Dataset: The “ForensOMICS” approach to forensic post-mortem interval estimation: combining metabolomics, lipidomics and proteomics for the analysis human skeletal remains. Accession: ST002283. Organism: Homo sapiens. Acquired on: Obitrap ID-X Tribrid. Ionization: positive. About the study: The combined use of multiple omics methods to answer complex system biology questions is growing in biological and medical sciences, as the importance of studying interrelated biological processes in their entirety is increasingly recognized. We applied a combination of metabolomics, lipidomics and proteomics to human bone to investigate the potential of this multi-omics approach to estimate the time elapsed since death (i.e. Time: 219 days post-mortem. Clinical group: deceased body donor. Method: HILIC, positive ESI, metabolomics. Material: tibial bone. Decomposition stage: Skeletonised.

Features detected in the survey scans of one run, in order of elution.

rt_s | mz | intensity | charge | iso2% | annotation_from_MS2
201 | 118.1222 | 4.9e5 | - | - |
203 | 231.0831 | 3.7e5 | 1 | - |
204 | 283.2120 | 4.1e6 | 1 | 1 |
207 | 116.1177 | 3.4e5 | - | - | C5H14N3+
207 | 111.0912 | 3.6e5 | - | - |
208 | 142.0969 | 3.3e5 | - | - | C6H12N3O+
209 | 453.3425 | 1.5e7 | 1 | 4 | C24H45N4O4+
209 | 475.3243 | 1.6e6 | 1 | 4 |
209 | 130.1585 | 1.4e6 | - | - |
209 | 498.4002 | 1.2e6 | 1 | 6 |
209 | 511.3952 | 1.0e6 | 1 | - |
209 | 139.0496 | 5.2e5 | - | - | Urocanic acid, C6H6N2O2 [M+H]+
209 | 152.0812 | 3.5e5 | - | - | C7H10N3O+
210 | 177.0764 | 4.7e5 | 1 | - | C8H9N4O+
210 | 126.0544 | 4.3e5 | - | - | C6H8NO2+
214 | 126.0545 | 4.5e5 | - | - | C6H8NO2+
220 | 122.0709 | 7.6e5 | 1 | - | C6H8N3+
221 | 164.0926 | 3.6e5 | - | - | C7H10N5+
222 | 211.1435 | 1.2e6 | 1 | - | C11H19N2O2+
222 | 123.0912 | 3.9e5 | - | - | C7H11N2+
224 | 126.0545 | 4.1e5 | - | - | C6H8NO2+
225 | 135.0912 | 4.1e5 | 1 | - | C8H11N2+
226 | 152.0814 | 3.6e5 | - | - |
229 | 130.1586 | 1.7e6 | - | - |
229 | 593.4405 | 9.1e5 | - | - |
229 | 637.9683 | 8.0e5 | - | - |
229 | 704.0074 | 7.5e5 | 2 | - |
229 | 748.0333 | 6.4e5 | - | - |
229 | 527.4014 | 6.3e5 | - | - |
229 | 667.4772 | 5.7e5 | - | - |
229 | 770.0464 | 5.5e5 | 2 | - |
229 | 557.4117 | 5.0e5 | 2 | - |
229 | 549.9161 | 4.9e5 | - | - |
229 | 125.1069 | 4.8e5 | - | - | C7H13N2+
229 | 733.5163 | 4.6e5 | - | - |
229 | 293.2426 | 4.5e5 | 1 | - | Edetol, C14H32N2O4 [M+H]+
229 | 145.0967 | 3.9e5 | - | - | C6H13N2O2+
229 | 755.5291 | 3.7e5 | - | - |
229 | 712.0049 | 3.5e5 | - | - |
229 | 616.4566 | 3.5e5 | - | - |
232 | 204.1587 | 4.1e5 | 1 | - | C10H22NO3+
233 | 113.1069 | 1.1e6 | 1 | - | C6H13N2+
236 | 269.1963 | 2.2e6 | 1 | - |
236 | 121.0391 | 3.9e5 | - | - |
238 | 121.0392 | 5.9e5 | 1 | - |
241 | 102.1022 | 3.1e6 | 1 | - | C4H12N3+
241 | 126.0545 | 4.7e5 | - | - | C6H8NO2+
243 | 102.1022 | 4.7e6 | 1 | - | C4H12N3+
245 | 111.0913 | 5.5e5 | 1 | - |
245 | 203.1384 | 5.0e5 | - | - | C9H19N2O3+
245 | 126.0546 | 4.9e5 | - | - | C6H8NO2+
245 | 141.1130 | 4.4e5 | - | - |
245 | 160.1076 | 3.8e6 | 1 | - | C6H14N3O2+
248 | 219.1122 | 4.1e5 | 1 | - | C12H15N2O2+
251 | 140.0814 | 5.8e5 | 1 | - | C6H10N3O+
251 | 130.1586 | 1.6e6 | - | - |
251 | 197.1279 | 8.9e5 | 1 | - | C10H17N2O2+
251 | 645.4640 | 6.3e5 | - | - |
251 | 527.9031 | 4.1e5 | - | - |
251 | 344.2272 | 3.6e5 | - | - |
251 | 726.5222 | 3.3e5 | - | - |
253 | 128.0814 | 3.6e5 | - | - | C5H10N3O+
256 | 124.0865 | 1.1e6 | 1 | - | C6H10N3+
261 | 111.0913 | 5.8e5 | 1 | - |
261 | 711.5032 | 5.4e5 | - | - |
261 | 236.0999 | 4.8e5 | 1 | - |
261 | 214.1180 | 3.4e5 | 1 | - | C9H16N3O3+
266 | 296.0429 | 4.5e5 | 1 | 48 |
266 | 126.0545 | 4.4e5 | - | - | C6H8NO2+
269 | 109.0756 | 3.8e5 | - | - | C6H9N2+
271 | 255.1808 | 5.2e5 | - | - | C12H23N4O2+
274 | 126.0546 | 4.6e5 | 1 | - | C6H8NO2+
286 | 126.0546 | 4.3e5 | - | - | C6H8NO2+
286 | 149.0705 | 2.4e6 | 1 | - | C8H9N2O+
287 | 112.0866 | 1.0e6 | 1 | - |
287 | 205.0966 | 6.6e5 | 1 | - | C11H13N2O2+
291 | 130.1586 | 1.6e6 | - | - |
291 | 136.0614 | 7.5e5 | 1 | 18 | C5H6N5+
294 | 128.0814 | 1.6e6 | 1 | - | C5H10N3O+
294 | 158.1534 | 5.0e5 | 1 | - |
294 | 153.1130 | 3.6e5 | - | - | C7H13N4+
294 | 183.1122 | 3.5e5 | - | - | C9H15N2O2+
297 | 206.0451 | 9.0e5 | 1 | 4 |
297 | 389.1020 | 3.6e5 | 1 | - |
297 | 184.0632 | 6.7e6 | 1 | 5 | C5H14NO4S+
302 | 130.1586 | 1.4e6 | - | - |
305 | 137.0452 | 4.0e5 | - | - |
305 | 492.2443 | 4.0e5 | 1 | - |
308 | 137.0453 | 9.0e5 | 1 | - |
310 | 679.5098 | 1.8e6 | 1 | - |
313 | 151.1436 | 1.1e6 | 1 | - | C6H19N2O2+
315 | 114.0658 | 8.6e5 | 1 | - | C4H8N3O+
315 | 241.1652 | 3.4e5 | 1 | - |
316 | 160.1327 | 2.9e6 | 1 | - | C8H18NO2+
318 | 114.0658 | 6.7e5 | - | - | C4H8N3O+
318 | 130.1586 | 1.6e6 | - | - |
318 | 139.0861 | 3.8e5 | - | - |
321 | 130.1586 | 1.4e6 | - | - |
321 | 149.0704 | 1.2e6 | 1 | - | C8H9N2O+
321 | 681.4925 | 1.1e6 | - | - |
321 | 659.9814 | 8.0e5 | - | - |
321 | 747.5319 | 8.0e5 | - | - |
321 | 792.0591 | 4.7e5 | - | - |
321 | 689.9916 | 4.2e5 | - | - |
321 | 623.9526 | 3.9e5 | 2 | - |
321 | 638.4698 | 3.3e5 | - | - |
322 | 126.0545 | 4.4e5 | - | - | C6H8NO2+
327 | 601.9397 | 3.9e5 | 1 | - |
328 | 104.1066 | 1.5e7 | 1 | - |
328 | 268.1031 | 2.2e6 | 1 | 1 | C10H14N5O4+
330 | 104.1086 | 3.5e5 | - | - |
331 | 659.4797 | 1.2e6 | - | - |
331 | 637.4666 | 1.2e6 | - | - |
331 | 703.5057 | 1.1e6 | - | - |
331 | 682.4957 | 3.9e5 | - | - |
334 | 110.0708 | 3.7e5 | 1 | - | C5H8N3+
337 | 103.0321 | 3.5e5 | - | - |
339 | 726.0205 | 7.8e5 | - | - |
339 | 623.4509 | 6.8e5 | - | - |
339 | 689.4900 | 5.7e5 | - | - |
339 | 194.1169 | 4.3e5 | - | - |
339 | 579.9264 | 4.0e5 | 2 | - |
343 | 125.0704 | 7.1e5 | 1 | - | C6H9N2O+
348 | 126.0545 | 3.8e5 | - | - | C6H8NO2+
350 | 202.1796 | 5.4e5 | 1 | - | 4-Hydroxy-1-(2-hydroxyethyl)-2,2,6,6-tetramethylpiperidine, C11H23NO2 [M+H]+
356 | 130.1586 | 1.7e6 | 1 | - |
356 | 681.9943 | 8.0e5 | - | - |
356 | 769.5447 | 6.6e5 | - | - |
359 | 791.5578 | 4.9e5 | - | - |
359 | 667.9789 | 4.5e5 | - | - |
359 | 660.4830 | 4.1e5 | - | - |
359 | 734.0180 | 3.6e5 | - | - |
359 | 813.5709 | 3.5e5 | 2 | - |
359 | 725.5189 | 9.2e5 | - | - |
366 | 112.0865 | 3.7e5 | - | - |
369 | 151.0861 | 2.3e6 | 1 | - | C8H11N2O+
370 | 130.0971 | 3.9e6 | 1 | - | C5H12N3O+
370 | 112.0865 | 6.5e5 | 1 | - |
371 | 247.1070 | 3.5e5 | 1 | - | C13H15N2O3+
373 | 432.2795 | 6.3e5 | - | - |
373 | 476.3055 | 5.9e5 | - | - |
373 | 388.2538 | 5.8e5 | - | - |
373 | 520.3314 | 4.9e5 | 1 | - |
373 | 564.3573 | 3.6e5 | - | - |
373 | 508.3242 | 3.4e5 | - | - |
373 | 145.0967 | 3.4e5 | - | - |
377 | 665.4175 | 3.8e5 | 2 | - |
377 | 643.4043 | 3.6e5 | - | - |
377 | 217.1288 | 3.4e5 | - | - |
381 | 130.1585 | 2.1e6 | - | - |
381 | 621.3911 | 4.0e5 | - | - |
381 | 522.9996 | 3.7e5 | 3 | - |
381 | 709.4435 | 3.5e5 | - | - |
381 | 731.4566 | 3.3e5 | 1 | - |
395 | 687.4303 | 3.6e5 | 1 | - |
397 | 146.1169 | 2.3e6 | 1 | - |
407 | 137.0705 | 8.9e5 | 1 | - | C7H9N2O+
409 | 151.0862 | 1.0e6 | 1 | - | C8H11N2O+
411 | 493.2285 | 4.2e5 | 1 | - |
412 | 154.1083 | 3.7e5 | - | - | C6H12N5+
415 | 213.1340 | 1.4e6 | 1 | - | C9H17N4O2+
418 | 494.8107 | 2.5e6 | 1 | 4 |
418 | 471.7947 | 1.2e6 | 1 | 3 |
418 | 453.7843 | 7.5e5 | 1 | - |
418 | 492.8154 | 4.7e5 | - | - |
422 | 178.1433 | 4.3e5 | 1 | - | C8H20NO3+
423 | 470.8107 | 3.6e5 | 1 | - |
434 | 184.9850 | 3.3e5 | - | - |
437 | 118.0970 | 5.5e5 | 1 | - | C4H12N3O+
441 | 116.0814 | 3.3e6 | 1 | 10 | C4H10N3O+
441 | 212.1499 | 3.4e5 | - | - |
447 | 129.1018 | 1.1e6 | 1 | - | C6H13N2O+
449 | 303.8829 | 5.8e5 | 1 | - |
450 | 146.0920 | 6.7e5 | 1 | - | C5H12N3O2+
458 | 152.0563 | 6.5e5 | 1 | - | guanine, C5H5N5O [M+H]+
462 | 185.1280 | 4.4e5 | 1 | - | C9H17N2O2+
478 | 150.1121 | 4.3e5 | 1 | - |
481 | 118.0859 | 3.9e5 | 1 | - |
487 | 122.9241 | 4.3e5 | - | - |
488 | 145.1080 | 2.5e6 | 1 | - |
488 | 542.7299 | 5.2e5 | 1 | 41 |
488 | 458.7692 | 3.4e5 | - | - |
488 | 290.8464 | 9.9e5 | 1 | 26 |
488 | 206.8853 | 6.1e5 | - | - |
494 | 247.1282 | 3.8e5 | 1 | - |
500 | 132.1015 | 3.3e6 | 1 | - | C6H14NO2+
502 | 144.1015 | 1.3e7 | 1 | - | C7H14NO2+
502 | 145.1047 | 9.9e5 | 1 | - |
506 | 118.0858 | 1.0e8 | 1 | - |
506 | 119.0890 | 5.5e6 | 1 | - |
506 | 235.1645 | 2.1e6 | 1 | - |
507 | 140.0677 | 1.2e6 | 1 | - |
507 | 257.1464 | 1.5e6 | 1 | - |
508 | 176.1388 | 3.7e5 | - | - |
509 | 118.0916 | 7.3e5 | - | - |
512 | 119.0896 | 4.3e5 | - | - |
519 | 162.1121 | 1.6e6 | 1 | - | C7H16NO3+
521 | 316.1607 | 1.0e6 | 1 | - |
521 | 338.1427 | 7.4e5 | 1 | - | C12H21N5NaO5+
526 | 138.0545 | 6.3e5 | 1 | - | C7H8NO2+
